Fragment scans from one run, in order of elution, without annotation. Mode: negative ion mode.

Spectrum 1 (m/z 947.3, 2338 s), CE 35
608.9:4 723.1:19 724.0:5 741.1:78 742.1:26 901.2:2 903.1:100 904.2:41 929.1:5 930.2:2

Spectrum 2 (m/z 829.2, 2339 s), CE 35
707.1:100 708.2:31 727.8:3 781.0:3 782.2:2 783.1:3

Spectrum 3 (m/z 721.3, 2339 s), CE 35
473.2:5 498.9:3 513.1:2 515.2:100 516.3:2 578.0:2 616.9:4 633.1:3 651.4:2 652.3:3 675.1:10 676.2:5 677.2:38 678.2:5 698.3:2

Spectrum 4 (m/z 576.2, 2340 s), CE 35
271.0:100 272.0:16 432.9:26 433.9:3 531.2:33 532.1:7 545.3:2 546.0:21 547.1:5

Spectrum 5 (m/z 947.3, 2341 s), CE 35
723.1:17 724.2:6 741.1:71 742.2:20 898.8:2 901.1:3 903.1:100 904.1:41 929.2:5 930.2:2

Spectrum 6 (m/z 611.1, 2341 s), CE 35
221.1:7 263.0:2 285.0:9 286.1:3 287.0:42 288.0:6 300.9:8 323.0:100 324.1:12 447.1:9 448.5:6 449.1:22 450.2:4 475.1:7 500.1:6 501.0:23 502.1:6 542.7:3 563.3:3 566.9:4 592.8:6

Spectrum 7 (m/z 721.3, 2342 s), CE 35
473.3:8 513.2:3 515.2:100 516.3:5 557.1:3 578.2:3 617.0:5 633.0:3 651.9:3 654.0:3 659.0:3 673.2:4 674.3:5 675.2:14 676.6:17 677.3:56 678.3:7 687.3:3 697.5:2 701.1:2

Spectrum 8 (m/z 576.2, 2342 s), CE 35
271.0:100 272.0:13 433.0:24 434.0:3 495.3:2 529.8:3 531.2:40 532.2:11 546.0:17 547.2:3

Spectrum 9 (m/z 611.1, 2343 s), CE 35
177.0:2 221.0:5 285.1:4 287.0:35 288.1:6 301.1:5 323.0:100 324.1:15 447.2:4 449.1:24 450.1:5 475.1:9 500.4:4 501.1:26 502.1:5 564.9:2 566.9:3 593.1:3

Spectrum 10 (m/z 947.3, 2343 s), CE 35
300.9:2 609.2:2 723.0:26 724.1:6 738.0:3 741.1:85 742.1:28 901.1:5 902.2:4 903.1:100 904.2:47 929.0:5 930.2:3

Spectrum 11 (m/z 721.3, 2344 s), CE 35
271.1:3 287.0:2 473.2:21 498.9:3 513.2:3 515.3:75 516.4:4 579.0:2 587.1:3 599.0:2 600.4:2 616.9:2 633.2:5 651.8:5 654.3:2 659.1:2 673.0:4 674.1:3 675.1:16 676.3:17 677.2:100 678.3:11 688.4:2 699.2:2 702.5:3

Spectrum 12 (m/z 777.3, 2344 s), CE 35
730.7:2 733.2:100 734.2:20

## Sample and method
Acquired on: Thermo Scientific LTQ FT
Repository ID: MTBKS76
